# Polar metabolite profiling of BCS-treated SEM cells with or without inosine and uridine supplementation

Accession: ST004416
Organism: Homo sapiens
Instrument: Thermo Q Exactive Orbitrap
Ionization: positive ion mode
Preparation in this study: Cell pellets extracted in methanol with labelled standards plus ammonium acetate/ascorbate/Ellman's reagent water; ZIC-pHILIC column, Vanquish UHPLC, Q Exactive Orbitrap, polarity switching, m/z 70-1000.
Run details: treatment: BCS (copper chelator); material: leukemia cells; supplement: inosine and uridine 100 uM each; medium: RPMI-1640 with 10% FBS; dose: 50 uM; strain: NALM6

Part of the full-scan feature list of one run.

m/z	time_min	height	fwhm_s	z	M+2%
740.463	2.17	1.7e6	29	-	-
329.005	2.17	1.2e6	30	-	-
571.686	2.17	1.2e6	29	-	-
226.180	2.18	3.5e7	11	1	-
244.190	2.18	2.0e7	13	1	-
335.105	2.18	1.0e7	14	1	-
584.356	2.18	7.2e6	30	2	-
672.910	2.18	7.0e6	29	2	-
540.330	2.18	4.6e6	21	2	-
518.318	2.18	3.4e6	19	2	-
180.175	2.18	1.4e6	11	-	-
208.169	2.18	1.3e6	13	-	-
498.979	2.18	1.3e6	9	-	-
302.243	2.18	1.2e6	28	-	-
346.706	2.18	1.1e6	15	-	-
692.405	2.20	1.2e7	22	1	-
608.385	2.20	6.0e6	18	1	-
696.436	2.20	3.1e6	24	-	-
357.235	2.20	1.5e6	21	-	-
869.513	2.20	1.3e6	23	-	-
784.489	2.20	1.2e6	25	-	-
468.959	2.20	1.2e6	23	3	-
604.354	2.22	1.4e7	18	1	-
648.379	2.22	1.3e7	21	1	-
564.358	2.22	7.3e6	18	1	-
562.343	2.22	6.7e6	23	2	-
421.259	2.22	5.0e6	26	-	-
377.233	2.22	4.4e6	28	2	-
399.747	2.22	2.0e6	31	-	-
496.304	2.22	1.9e6	16	2	-
309.227	2.22	1.8e6	29	-	-
542.671	2.22	1.7e6	29	-	-
368.719	2.22	1.2e6	19	2	-
124.087	2.24	1.2e7	5	-	-
212.164	2.24	8.6e6	11	1	-
230.175	2.24	3.5e6	11	1	-
355.219	2.24	2.4e6	18	-	-
251.185	2.24	1.8e6	26	-	-
295.211	2.24	1.2e6	19	-	-
163.075	2.24	1.1e6	34	-	-
348.064	2.24	1.0e6	11	-	-
560.327	2.26	1.2e7	16	1	-
520.333	2.26	6.6e6	16	1	-
228.196	2.28	1.1e7	46	1	-
476.306	2.28	6.6e6	13	1	-
432.280	2.28	5.5e6	10	1	-
343.295	2.28	1.8e6	10	-	-
516.301	2.30	9.7e6	14	1	-
472.275	2.30	6.0e6	10	1	-
198.149	2.30	4.9e6	9	-	-
242.174	2.30	1.7e6	30	-	-
216.159	2.30	1.6e6	9	-	-
84.620	2.30	1.4e6	13	-	-
240.162	2.30	1.3e6	26	-	-
388.253	2.32	4.5e6	11	1	-
344.227	2.32	3.4e6	11	-	-
428.248	2.32	2.9e6	9	-	-
216.196	2.32	1.4e6	29	-	-
470.068	2.34	1.2e7	29	1	8
149.060	2.34	2.6e6	36	-	-
241.170	2.36	5.6e6	31	-	-
283.175	2.39	1.8e6	23	-	-
195.076	2.39	1.1e6	24	-	-
239.066	2.41	2.0e7	13	1	-
214.180	2.41	1.5e6	41	-	-
184.133	2.41	1.1e6	17	-	-
300.201	2.43	2.4e6	26	-	-
522.087	2.43	1.5e6	24	-	-
239.149	2.45	1.0e7	25	1	-
238.082	2.47	2.0e6	23	-	-
256.175	2.49	2.4e6	25	-	-
196.097	2.49	1.4e6	9	-	-
192.159	2.53	1.1e6	15	-	-
195.123	2.55	9.0e6	14	1	-
521.083	2.55	5.3e6	25	-	-
142.123	2.61	1.1e6	18	-	-
170.117	2.62	3.9e6	15	1	-
121.076	2.62	2.6e6	10	-	-
114.091	2.62	2.2e6	13	-	-
167.081	2.64	2.3e7	12	1	-
149.071	2.64	3.3e6	13	1	-
188.128	2.64	1.3e6	15	-	-
151.096	2.70	4.3e6	12	1	13
170.045	2.76	4.6e6	15	-	-
298.096	2.76	3.8e6	15	1	-
130.086	2.76	1.1e6	14	-	-
188.055	2.84	2.7e6	15	-	-
256.092	2.84	1.5e6	15	-	-
155.081	2.87	1.9e6	14	-	-
477.950	2.95	4.6e6	30	1	19
123.055	2.99	5.3e6	10	1	-
466.907	2.99	2.1e6	11	1	21
873.920	2.99	1.2e6	20	1	39
450.933	3.01	7.7e6	15	1	12
102.055	3.03	2.4e6	11	-	-
232.154	3.05	2.6e6	14	1	-
353.116	3.08	4.4e6	49	1	-
410.940	3.08	2.1e6	37	-	-
165.048	3.08	1.4e6	17	-	-
445.977	3.12	1.4e8	47	1	13
257.076	3.14	3.6e7	40	1	-
185.092	3.18	3.4e7	16	1	1
648.461	3.22	4.1e6	75	1	-
220.118	3.24	2.3e7	49	-	-
647.457	3.28	8.7e6	87	-	-
221.121	3.30	2.2e6	47	1	-
213.087	3.31	1.2e6	47	-	-
170.081	3.33	6.1e6	15	1	-
130.159	3.41	3.2e6	59	-	-
113.071	3.41	1.5e6	16	-	-
343.113	3.45	3.2e6	32	-	-
130.159	3.51	3.1e6	6	-	-
120.081	3.54	3.6e6	6	-	-
130.159	3.62	3.2e6	15	-	-
180.087	3.64	4.7e6	28	1	-
136.062	3.64	2.4e6	6	-	-
143.081	3.66	2.0e6	20	-	-
114.066	3.74	1.3e6	5	-	-
143.081	3.75	2.7e6	10	1	-
136.062	3.77	7.8e6	14	-	-
172.106	3.79	1.8e6	28	-	-
124.087	3.81	3.2e6	5	1	-
166.086	3.85	3.1e7	31	1	1
175.110	3.85	1.9e6	26	-	-
129.105	3.87	1.1e7	30	-	-
120.081	3.89	1.5e7	30	1	-
289.055	3.89	4.4e6	26	1	-
176.113	3.91	2.0e7	30	-	-
114.066	3.91	6.3e6	16	1	-
117.085	3.91	3.7e6	16	1	-
132.102	3.95	1.9e6	5	-	-
86.096	4.04	2.4e6	6	-	-
86.096	4.12	6.5e6	5	-	-
86.096	4.18	7.9e6	8	-	-
139.119	4.20	7.5e6	9	-	-
130.159	4.20	3.6e6	7	-	-
139.119	4.27	9.9e6	5	-	-
204.123	4.27	1.4e6	24	1	-
414.034	4.27	1.3e6	83	-	-
132.102	4.29	4.2e7	17	-	-
86.096	4.29	1.1e7	9	-	-
148.060	4.29	3.1e6	13	-	-
89.997	4.29	1.2e6	18	-	-
139.119	4.35	9.8e6	6	-	-
166.086	4.35	7.0e6	13	-	-
137.046	4.35	5.5e6	15	1	-
129.105	4.35	2.7e6	18	-	-
173.092	4.35	2.3e6	24	1	-
148.060	4.41	3.4e6	37	-	-
415.008	4.43	4.5e7	76	-	-
809.977	4.43	2.8e7	80	1	24
416.000	4.43	2.2e7	79	-	-
378.968	4.43	3.0e6	74	-	-
124.087	4.46	4.0e6	5	-	-
414.005	4.48	2.5e8	79	-	-
417.003	4.48	3.4e6	75	-	-
132.102	4.50	4.1e7	8	-	-
118.086	4.50	1.7e7	6	-	-
92.110	4.50	2.3e6	25	-	-
192.087	4.52	2.6e6	36	-	-
202.071	4.52	1.6e6	24	1	-
120.081	4.56	2.4e6	23	-	-
413.993	4.58	3.8e6	17	-	-
187.180	4.62	3.5e6	18	-	-
132.102	4.65	5.9e7	9	1	-
139.119	4.65	1.4e7	17	-	-
528.074	4.71	1.8e6	43	1	9
129.105	4.71	1.4e6	15	-	-
132.102	4.73	7.8e7	14	1	-
139.119	4.73	1.9e7	7	-	-
118.086	4.75	9.0e7	20	1	-
86.096	4.75	2.5e7	13	1	-
133.105	4.75	5.8e6	13	1	-
119.090	4.75	5.2e6	20	1	-
92.110	4.75	4.4e6	14	-	-
156.072	4.77	4.4e6	5	-	-
263.076	4.77	2.8e6	43	1	-
245.065	4.81	1.4e6	36	-	-
127.061	4.90	1.9e6	23	1	-
156.072	4.94	2.0e7	9	-	-
120.065	4.94	6.2e6	7	-	-
150.058	4.98	2.8e7	22	1	5
138.049	4.98	7.9e6	25	-	-
104.053	4.98	1.9e6	24	1	-
133.032	5.00	1.1e7	26	-	-
199.107	5.02	1.1e6	29	-	-
188.071	5.04	8.9e6	28	1	-
205.097	5.04	7.0e6	28	1	-
109.063	5.04	1.3e6	24	-	-
120.065	5.06	1.2e7	7	-	-
203.103	5.06	3.4e6	31	1	-
216.134	5.06	1.0e6	26	-	-
102.055	5.23	1.5e7	10	-	-
132.102	5.29	1.2e7	13	-	-
418.961	5.33	6.5e6	83	1	8
814.932	5.33	3.3e6	183	1	-
185.092	5.35	4.1e6	56	1	-
516.038	5.35	1.4e6	33	1	-
434.935	5.40	1.2e6	83	1	17
160.133	5.44	3.3e6	7	-	-
130.159	5.46	1.7e7	24	1	-
102.055	5.50	3.4e7	15	-	-
120.065	5.56	2.7e7	37	-	-
143.081	5.56	1.3e6	25	-	-
84.044	5.56	1.2e6	39	-	-
102.055	5.58	3.8e7	20	1	-
160.133	5.58	5.4e6	9	1	-
138.076	5.58	1.1e6	31	-	-
121.069	5.62	1.2e6	39	1	-
192.050	5.65	3.4e6	23	1	-
152.057	5.65	1.3e6	18	1	-
222.097	5.69	5.4e6	51	1	-
124.100	5.69	4.7e6	9	-	-
122.084	5.69	3.3e6	5	-	-
72.081	5.69	2.2e6	18	-	-
77.091	5.71	1.5e6	18	-	-
178.123	5.73	3.7e6	30	1	-
117.074	5.75	8.7e6	5	-	-
116.066	5.77	1.1e6	8	-	-
241.154	5.83	1.1e6	29	1	-
70.065	5.85	6.2e6	9	-	-
240.109	5.85	1.9e6	30	-	-
116.075	5.87	1.9e6	41	1	-
116.076	5.88	1.5e6	7	-	-
116.066	5.90	1.9e6	13	-	-
166.072	5.90	1.6e6	33	-	-
242.125	5.90	1.2e6	35	1	-
124.087	5.92	5.6e6	5	1	-
102.128	5.92	1.9e6	15	1	-
116.074	5.92	1.6e6	14	1	77
70.065	5.94	7.5e6	6	-	-
116.070	5.96	2.7e8	41	1	-
122.084	5.96	1.3e7	41	-	-
70.065	6.00	7.0e6	28	1	-
158.154	6.00	2.6e6	14	1	-
461.358	6.02	1.4e6	125	1	-
836.913	6.02	1.3e6	27	1	28
120.065	6.08	8.6e6	8	-	-
117.074	6.12	1.3e7	5	-	-
116.036	6.12	1.1e6	8	-	-
116.104	6.15	1.2e6	9	-	-
146.117	6.15	1.1e6	52	-	-
118.086	6.17	7.4e6	9	-	-
88.112	6.17	1.1e6	21	-	-
136.076	6.23	3.3e6	6	-	-
130.123	6.23	1.8e6	31	-	-
116.066	6.23	1.7e6	17	-	-
130.050	6.25	1.8e6	20	-	-
206.102	6.27	2.6e6	17	1	-
275.087	6.27	2.5e6	17	1	-
257.076	6.27	1.5e6	17	1	-
116.067	6.27	1.4e6	9	-	-
194.048	6.27	1.2e6	16	-	-
139.050	6.27	1.1e6	16	-	-
115.039	6.29	4.0e6	8	-	-
170.092	6.29	2.6e6	16	1	-
128.071	6.29	1.7e6	10	-	-
241.117	6.29	1.2e6	25	-	-
378.139	6.31	2.4e7	18	1	3
116.037	6.31	1.3e6	15	-	-
116.067	6.31	1.2e6	10	-	-
322.076	6.31	1.2e6	17	1	-
321.129	6.31	1.2e6	20	1	-
442.099	6.31	1.1e6	16	1	-
263.076	6.33	8.2e7	20	1	2
245.065	6.33	2.5e7	18	1	1
120.065	6.33	2.0e7	21	1	-
285.058	6.33	2.9e6	25	1	-
382.134	6.33	2.7e6	21	1	-
261.060	6.33	1.5e6	25	1	39
116.103	6.33	1.2e6	13	-	-
384.152	6.33	1.2e6	16	-	-
197.044	6.33	1.2e6	20	-	-
279.071	6.33	1.1e6	20	-	-
362.085	6.33	1.0e6	16	1	-
182.081	6.35	2.3e7	16	1	-
136.076	6.35	6.2e6	9	-	-
165.055	6.35	5.9e6	18	1	-
444.149	6.35	2.2e6	15	1	-
192.108	6.36	1.3e7	18	-	-
145.100	6.36	2.6e6	18	-	-
123.044	6.36	1.7e6	20	1	-
190.035	6.38	4.4e6	23	1	-
174.085	6.38	2.6e6	18	-	-
128.071	6.38	2.1e6	16	1	39
454.177	6.38	1.2e6	15	-	-
227.055	6.38	1.1e6	22	-	-
162.112	6.42	1.0e7	25	1	-
225.072	6.42	4.7e6	22	1	-
208.045	6.42	3.2e6	22	1	-
117.074	6.46	6.8e6	16	-	-
144.029	6.46	1.3e6	21	-	-
189.087	6.46	1.1e6	32	1	-
230.027	6.48	2.9e6	25	-	-
327.103	6.48	1.1e6	29	1	-
249.108	6.50	2.8e6	16	1	-
173.092	6.50	1.4e6	17	-	-
185.092	6.52	1.9e6	8	-	-
307.065	6.54	2.4e6	22	1	-
175.108	6.60	4.1e6	22	1	-
166.053	6.71	4.5e6	22	-	-
204.087	6.73	1.4e6	22	-	-
172.067	6.79	1.4e6	20	-	-
269.039	6.83	1.5e6	15	-	-
666.131	6.83	1.3e6	17	1	-
247.057	6.85	6.9e6	16	1	-
252.107	6.85	1.5e6	47	-	-
232.081	6.87	1.4e6	46	-	-
120.065	6.89	1.2e7	32	-	-
203.066	6.89	2.6e6	29	1	-
104.071	6.89	2.4e6	31	1	-
319.005	6.91	7.1e6	15	1	9
323.012	6.91	6.5e6	16	1	8
173.056	6.91	1.0e6	43	-	-
294.081	6.98	1.3e6	39	-	-
192.050	7.00	6.6e7	24	1	-
171.113	7.00	1.0e6	104	-	-
122.081	7.02	9.7e6	22	-	-
102.055	7.02	7.6e6	59	-	-
250.092	7.02	3.3e6	34	1	-
192.047	7.08	1.0e6	12	-	-
247.140	7.14	2.3e6	25	1	-
257.076	7.14	1.6e6	32	-	-
205.068	7.17	8.5e6	19	1	1
232.043	7.23	1.6e6	27	1	-
130.159	7.27	2.7e6	32	-	-
130.050	7.27	1.8e6	22	-	-
165.087	7.29	2.1e6	17	-	-
104.107	7.31	2.0e6	6	-	-
219.097	7.33	2.1e6	21	1	-
74.096	7.33	1.6e6	31	-	-
125.000	7.35	1.3e6	7	-	-
133.074	7.37	1.6e6	3	-	-
120.065	7.41	1.2e7	13	-	-
441.162	7.46	1.8e7	15	1	3
133.069	7.48	9.7e6	9	-	-
104.107	7.48	6.1e6	9	-	-
280.091	7.48	3.2e6	16	-	-
258.128	7.48	1.5e6	23	-	-
114.055	7.48	1.3e6	9	-	-
132.072	7.52	7.1e6	3	-	-
130.159	7.52	3.4e6	31	-	-
134.081	7.52	3.3e6	5	-	-
284.106	7.52	1.6e6	24	-	-
118.086	7.54	8.2e6	110	-	-
412.116	7.54	6.3e6	13	1	-
258.124	7.54	3.9e6	20	-	-
666.131	7.54	3.7e6	16	1	6
132.116	7.54	2.9e6	13	-	-
122.096	7.54	2.0e6	110	-	-
74.096	7.54	1.7e6	29	-	-
411.120	7.54	1.4e6	11	-	-
120.065	7.56	2.0e7	9	-	-
133.074	7.56	9.6e6	11	-	-
132.081	7.56	6.0e6	13	-	-
132.080	7.56	4.1e6	8	-	-
125.000	7.56	3.6e6	25	-	-
258.121	7.56	3.1e6	7	-	-
259.107	7.56	2.3e6	24	-	-
258.221	7.56	1.6e6	16	-	-
132.061	7.56	1.5e6	18	-	-
132.085	7.58	4.0e6	13	-	-
129.066	7.58	3.6e6	7	-	-
442.127	7.58	1.5e6	22	-	-
258.109	7.60	6.2e8	26	1	1
263.145	7.60	1.2e6	11	-	-
132.076	7.62	8.7e8	22	1	-
133.080	7.62	4.1e7	21	1	-
102.055	7.62	6.3e6	17	-	-
389.179	7.62	1.6e6	15	-	-
86.060	7.64	7.4e6	15	-	-
336.088	7.64	3.1e6	29	-	-
362.083	7.64	2.8e6	25	-	-
258.218	7.64	1.9e6	6	-	-
258.087	7.64	1.1e6	26	-	-
132.067	7.65	2.8e8	23	1	1
170.057	7.65	8.8e6	5	-	-
184.073	7.65	2.8e6	26	-	-
233.076	7.65	2.7e6	14	-	-
90.055	7.67	2.0e7	9	-	-
715.062	7.67	7.8e6	15	1	53
114.066	7.67	2.6e6	23	-	-
114.055	7.67	2.5e6	18	-	-
497.059	7.67	2.1e6	15	-	-
355.068	7.67	2.0e6	19	1	-
177.043	7.67	1.5e6	17	-	-
393.049	7.67	1.3e6	17	-	-
293.097	7.67	1.2e6	21	-	-
120.065	7.69	3.2e7	15	1	1
133.074	7.69	8.4e6	5	1	3
132.117	7.69	3.6e6	7	-	-
258.222	7.69	1.7e6	6	-	-
410.073	7.69	1.6e6	22	-	-
391.052	7.69	1.5e6	16	-	-
132.034	7.69	1.3e6	8	-	-
247.092	7.69	1.1e6	5	-	-
713.065	7.71	8.7e6	16	-	-
102.055	7.71	8.1e6	5	-	-
711.068	7.71	7.6e6	15	1	-
338.049	7.71	4.3e6	17	-	-
